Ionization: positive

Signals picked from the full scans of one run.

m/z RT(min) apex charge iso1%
704.550 16.49 5.4e1 - -
389.286 16.49 4.3e1 - -
523.401 16.49 3.5e1 - -
746.584 16.50 1.2e2 - -
574.515 16.50 1.1e2 - -
503.427 16.50 9.2e1 - -
425.373 16.50 7.2e1 - -
671.575 16.50 6.4e1 - -
354.288 16.50 6.0e1 - -
457.348 16.50 5.1e1 - -
513.514 16.50 4.2e1 - -
611.183 16.50 3.6e1 - -
338.338 16.50 3.5e1 - -
449.379 16.51 9.7e1 - -
555.456 16.51 8.6e1 - -
439.388 16.51 7.8e1 - -
456.424 16.51 5.7e1 - -
409.356 16.51 5.4e1 - -
486.398 16.51 4.9e1 - -
452.403 16.52 1.2e2 - -
479.420 16.52 1.0e2 - -
540.542 16.52 9.7e1 - -
703.569 16.52 9.6e1 - -
684.587 16.52 9.4e1 - -
518.452 16.52 8.9e1 - -
501.408 16.52 8.3e1 - -
597.511 16.52 7.7e1 - -
644.487 16.52 6.6e1 - -
715.597 16.52 5.9e1 - -
511.401 16.52 5.5e1 - -
617.589 16.52 5.2e1 - -
385.288 16.52 5.0e1 - -
382.338 16.52 5.0e1 - -
466.361 16.52 4.4e1 - -
556.580 16.52 3.5e1 - -
632.601 16.53 1.2e2 - -
543.439 16.53 9.8e1 - -
758.598 16.53 9.0e1 1 50
581.575 16.53 8.5e1 - -
462.402 16.53 6.5e1 - -
593.491 16.53 5.4e1 - -
791.616 16.53 4.9e1 - -
472.379 16.53 3.7e1 - -
756.618 16.53 3.6e1 - -
520.480 16.53 1.1e2 - -
443.336 16.53 9.1e1 - -
616.462 16.53 8.4e1 - -
408.360 16.53 7.5e1 - -
644.500 16.53 6.9e1 - -
608.304 16.53 6.1e1 - -
652.669 16.53 5.4e1 - -
398.369 16.53 4.9e1 - -
349.292 16.53 4.9e1 - -
678.691 16.53 4.8e1 - -
706.709 16.53 3.4e1 - -
746.570 16.54 1.0e2 - -
533.467 16.54 8.7e1 - -
525.507 16.54 8.2e1 - -
377.305 16.54 7.5e1 - -
721.503 16.54 7.1e1 - -
526.539 16.54 7.0e1 - -
371.276 16.54 5.6e1 - -
683.558 16.54 5.4e1 - -
591.550 16.55 1.1e2 - -
588.536 16.55 9.5e1 - -
521.466 16.55 9.0e1 - -
448.321 16.55 8.8e1 - -
517.442 16.55 8.2e1 - -
567.559 16.55 7.9e1 - -
644.604 16.55 7.8e1 - -
502.418 16.55 7.5e1 - -
512.511 16.55 7.4e1 - -
539.534 16.55 6.7e1 - -
623.632 16.55 4.8e1 - -
722.522 16.55 3.9e1 - -
770.628 16.55 3.6e1 - -
621.415 16.55 3.2e1 - -
545.457 16.56 1.1e2 - -
546.495 16.56 9.9e1 - -
558.478 16.56 8.9e1 - -
593.576 16.56 8.7e1 - -
506.456 16.56 8.1e1 - -
624.625 16.56 8.0e1 - -
515.423 16.56 7.6e1 - -
699.598 16.56 7.3e1 - -
533.368 16.56 6.0e1 - -
368.307 16.56 5.8e1 - -
412.385 16.56 5.6e1 - -
355.291 16.56 4.8e1 - -
704.525 16.56 4.4e1 - -
427.395 16.56 4.1e1 - -
510.489 16.57 1.1e2 - -
635.587 16.57 9.0e1 - -
595.590 16.57 7.5e1 - -
488.408 16.57 6.8e1 - -
706.524 16.57 6.8e1 - -
688.531 16.57 6.7e1 - -
618.481 16.57 6.6e1 - -
336.297 16.57 4.9e1 - -
405.309 16.57 4.7e1 - -
542.433 16.58 1.2e2 - -
661.491 16.58 1.2e2 - -
602.548 16.58 1.1e2 - -
559.476 16.58 9.5e1 - -
671.562 16.58 9.0e1 - -
519.458 16.58 8.6e1 - -
703.556 16.58 8.2e1 - -
451.400 16.58 8.0e1 - -
463.399 16.58 7.8e1 - -
533.479 16.58 7.3e1 - -
677.483 16.58 7.3e1 - -
393.313 16.58 7.2e1 - -
678.672 16.58 6.9e1 - -
674.654 16.58 6.1e1 - -
403.299 16.58 5.1e1 - -
409.351 16.58 5.1e1 - -
679.457 16.58 4.1e1 - -
563.501 16.59 1.2e2 - -
554.552 16.59 1.1e2 - -
455.388 16.59 1.0e2 - -
698.601 16.59 7.8e1 - -
457.351 16.59 5.4e1 - -
760.582 16.59 4.9e1 - -
733.553 16.59 4.5e1 - -
670.564 16.59 1.1e2 - -
603.535 16.59 1.1e2 - -
598.515 16.59 9.7e1 - -
632.609 16.59 9.4e1 - -
380.329 16.59 9.2e1 - -
645.562 16.59 9.0e1 - -
477.415 16.59 7.8e1 - -
367.307 16.59 7.0e1 - -
544.453 16.59 6.9e1 - -
621.606 16.59 6.4e1 - -
571.472 16.60 1.3e2 - -
548.503 16.60 1.2e2 - -
496.464 16.60 1.2e2 - -
627.530 16.60 1.0e2 - -
499.408 16.60 8.4e1 - -
728.602 16.60 5.7e1 - -
497.404 16.60 5.4e1 - -
215.126 16.60 4.1e1 - -
195.122 16.60 3.4e1 - -
582.501 16.61 1.2e2 - -
557.454 16.61 1.1e2 - -
543.448 16.61 1.0e2 - -
443.331 16.61 8.5e1 - -
511.491 16.61 7.3e1 - -
699.606 16.61 6.6e1 - -
393.319 16.61 6.3e1 - -
402.295 16.61 4.9e1 - -
685.210 16.61 3.8e1 - -
773.636 16.61 3.6e1 - -
700.197 16.62 8.3e1 - -
526.535 16.62 8.2e1 - -
553.538 16.62 7.4e1 - -
721.509 16.62 4.8e1 - -
638.534 16.62 4.0e1 - -
626.544 16.63 1.2e2 - -
530.441 16.63 9.3e1 - -
540.446 16.63 8.3e1 - -
639.543 16.63 8.0e1 - -
489.411 16.63 7.9e1 - -
629.526 16.63 7.7e1 - -
643.545 16.63 7.6e1 - -
633.593 16.63 7.6e1 - -
596.495 16.63 7.4e1 - -
649.611 16.63 6.1e1 - -
102.091 16.63 5.9e1 - -
349.288 16.63 4.6e1 - -
834.633 16.63 3.8e1 - -
791.612 16.63 3.7e1 - -
542.441 16.64 1.2e2 - -
521.474 16.64 9.5e1 - -
599.511 16.64 9.1e1 - -
584.494 16.64 9.0e1 - -
425.380 16.64 7.9e1 - -
492.447 16.64 7.7e1 - -
516.434 16.64 6.2e1 - -
742.637 16.64 5.5e1 - -
368.312 16.64 5.2e1 - -
433.351 16.64 5.2e1 - -
359.239 16.64 4.8e1 - -
706.688 16.64 4.8e1 - -
661.631 16.64 4.7e1 - -
527.433 16.65 1.0e2 - -
583.494 16.65 9.1e1 - -
475.393 16.65 8.7e1 - -
551.526 16.65 8.7e1 - -
658.633 16.65 4.5e1 - -
698.590 16.65 6.9e1 - -
690.678 16.65 4.9e1 - -
102.073 16.65 3.7e1 - -
447.350 16.66 1.2e2 - -
450.406 16.66 1.2e2 - -
615.511 16.66 1.2e2 - -
512.414 16.66 1.1e2 - -
451.391 16.66 1.0e2 - -
577.541 16.66 9.8e1 - -
659.535 16.66 9.7e1 - -
611.517 16.66 8.5e1 - -
517.442 16.66 8.5e1 - -
397.339 16.66 7.7e1 - -
448.374 16.66 7.0e1 - -
354.290 16.66 5.9e1 - -
664.666 16.66 5.8e1 - -
471.369 16.66 5.6e1 - -
426.390 16.66 5.5e1 - -
420.358 16.66 5.4e1 - -
832.654 16.66 4.5e1 - -
349.294 16.66 4.2e1 - -
597.608 16.66 4.1e1 - -
481.433 16.67 1.0e2 - -
423.354 16.67 1.0e2 - -
495.449 16.67 9.8e1 - -
616.581 16.67 8.9e1 1 58
448.384 16.67 6.5e1 - -
381.323 16.67 5.7e1 - -
660.489 16.67 5.4e1 - -
434.372 16.68 4.7e1 - -
679.452 16.68 4.0e1 - -
429.244 16.69 1.3e2 - -
588.543 16.69 1.1e2 - -
261.147 16.69 1.1e2 - -
491.424 16.69 9.3e1 - -
630.591 16.69 8.5e1 - -
699.594 16.69 7.2e1 - -
798.595 16.69 6.8e1 - -
504.443 16.69 6.7e1 - -
533.367 16.69 6.0e1 - -
291.253 16.69 5.5e1 - -
500.410 16.69 5.1e1 - -
686.658 16.69 5.0e1 - -
837.603 16.69 3.9e1 - -
759.594 16.69 3.7e1 - -
593.549 16.70 1.2e2 - -
261.151 16.70 8.7e1 - -
397.332 16.70 8.0e1 - -
462.399 16.70 6.4e1 - -
652.656 16.70 6.1e1 - -
352.303 16.70 4.6e1 - -
437.378 16.71 1.2e2 - -
415.294 16.71 1.0e2 - -
475.387 16.71 9.0e1 - -
712.620 16.71 7.9e1 - -
476.404 16.71 7.2e1 - -
399.306 16.71 5.9e1 - -
793.584 16.71 5.2e1 - -
772.617 16.71 4.5e1 - -
783.578 16.71 1.1e2 - -
408.358 16.71 7.1e1 - -
488.399 16.71 6.5e1 - -
406.352 16.71 5.4e1 - -
427.393 16.71 4.6e1 - -
102.093 16.71 4.5e1 - -
182.189 16.71 3.3e1 - -
649.454 16.71 3.3e1 - -
700.565 16.72 1.3e2 - -
372.320 16.72 9.3e1 - -
541.450 16.72 9.3e1 - -
467.423 16.72 7.5e1 - -
439.389 16.72 7.2e1 - -
377.303 16.72 6.3e1 - -
644.502 16.72 5.9e1 - -
512.521 16.72 5.8e1 - -
527.538 16.72 3.6e1 - -
531.434 16.73 1.1e2 - -
449.376 16.73 1.0e2 - -
459.355 16.73 9.9e1 - -
443.340 16.73 8.4e1 - -
674.646 16.73 6.9e1 - -
407.339 16.73 5.1e1 - -
789.602 16.73 4.1e1 - -
555.567 16.73 3.6e1 - -
394.324 16.74 1.2e2 - -
557.459 16.74 1.1e2 - -
589.536 16.74 8.9e1 - -
624.637 16.74 7.2e1 - -
457.353 16.74 5.3e1 - -
924.278 16.74 4.9e1 - -
717.561 16.74 4.1e1 - -
684.594 16.75 1.0e2 - -
451.399 16.75 9.1e1 - -
632.608 16.75 8.5e1 - -
746.569 16.75 8.2e1 - -
584.490 16.75 8.1e1 - -
699.603 16.75 7.2e1 - -
639.544 16.75 6.6e1 - -
644.609 16.75 6.2e1 - -
385.295 16.75 5.0e1 - -
708.512 16.75 5.0e1 - -
926.284 16.75 3.7e1 - -
706.525 16.75 3.4e1 - -
229.143 16.75 3.3e1 - -
492.446 16.76 9.8e1 - -
518.457 16.76 8.9e1 - -
425.372 16.76 6.5e1 - -
446.347 16.76 6.2e1 - -
596.489 16.76 6.1e1 - -
355.285 16.76 4.3e1 - -
659.633 16.76 3.2e1 - -
632.597 16.77 1.1e2 - -
527.430 16.77 1.0e2 - -
506.459 16.77 9.9e1 - -
591.560 16.77 8.8e1 - -
581.584 16.77 7.1e1 - -
688.538 16.77 5.3e1 - -
458.368 16.77 4.7e1 - -
832.634 16.77 4.1e1 - -
452.400 16.77 1.1e2 - -
520.473 16.77 9.5e1 - -
610.619 16.77 9.3e1 - -
638.548 16.77 6.4e1 - -
597.616 16.77 4.3e1 - -
584.605 16.77 3.6e1 - -
472.373 16.77 3.4e1 - -
700.581 16.78 1.1e2 - -
523.480 16.78 1.0e2 - -
493.444 16.78 9.7e1 - -
599.515 16.78 9.4e1 - -
503.427 16.78 8.9e1 - -
581.482 16.78 6.3e1 - -
429.315 16.78 6.2e1 - -
745.590 16.78 6.1e1 - -
615.172 16.78 5.8e1 - -
924.266 16.78 5.1e1 - -
704.701 16.78 4.4e1 - -
747.579 16.78 4.4e1 - -
587.501 16.79 1.1e2 - -
605.562 16.79 9.8e1 - -
546.495 16.79 9.8e1 - -
515.423 16.79 8.1e1 - -
476.412 16.79 6.6e1 - -
367.313 16.79 5.9e1 - -
749.552 16.80 5.9e1 - -
637.533 16.80 5.4e1 - -
419.334 16.80 4.8e1 - -
658.640 16.80 4.8e1 - -
412.383 16.80 4.3e1 - -
607.571 16.81 1.1e2 - -
453.407 16.81 8.3e1 - -
565.547 16.81 8.3e1 - -
394.338 16.81 7.8e1 - -
474.395 16.81 7.0e1 - -
488.410 16.81 5.9e1 - -
652.564 16.81 5.0e1 - -
398.373 16.81 4.4e1 - -
542.561 16.81 3.3e1 - -
510.488 16.82 1.1e2 - -
517.426 16.82 9.9e1 - -
575.523 16.82 7.7e1 - -
653.581 16.82 7.1e1 - -
717.561 16.82 6.5e1 - -
460.381 16.82 5.6e1 - -
498.511 16.82 4.6e1 - -
541.545 16.82 3.8e1 - -
563.505 16.83 1.1e2 - -
479.421 16.83 1.0e2 - -
584.500 16.83 9.8e1 - -
567.557 16.83 8.6e1 - -
585.485 16.83 8.4e1 - -
619.597 16.83 7.5e1 - -
596.504 16.83 7.2e1 - -
672.539 16.83 7.1e1 - -
470.448 16.83 5.7e1 - -
279.163 16.83 5.4e1 - -
431.330 16.83 4.1e1 - -
508.477 16.83 1.2e2 - -
519.455 16.83 1.1e2 - -
557.465 16.83 1.1e2 - -
505.442 16.83 9.9e1 - -
545.476 16.83 9.5e1 - -
411.363 16.83 7.1e1 - -
696.618 16.83 6.1e1 - -
512.522 16.83 5.6e1 - -
754.659 16.83 4.6e1 - -
583.608 16.83 4.4e1 - -
632.605 16.84 1.1e2 - -
506.453 16.84 9.1e1 - -
450.398 16.84 9.1e1 - -
650.652 16.84 8.9e1 - -
644.613 16.84 8.4e1 - -
518.463 16.84 7.8e1 - -
676.664 16.84 7.7e1 - -
525.507 16.84 7.6e1 - -
695.583 16.84 5.8e1 - -
622.621 16.85 1.2e2 - -
626.549 16.85 1.0e2 - -
701.585 16.85 8.9e1 - -
533.473 16.85 8.6e1 - -
381.327 16.85 7.3e1 - -
525.423 16.85 7.2e1 - -
397.342 16.85 6.0e1 - -
429.322 16.85 5.8e1 - -
716.558 16.85 5.6e1 - -
554.435 16.85 4.8e1 - -
628.548 16.86 1.2e2 - -
650.638 16.86 1.1e2 - -
569.480 16.86 1.0e2 - -
630.594 16.86 9.5e1 - -
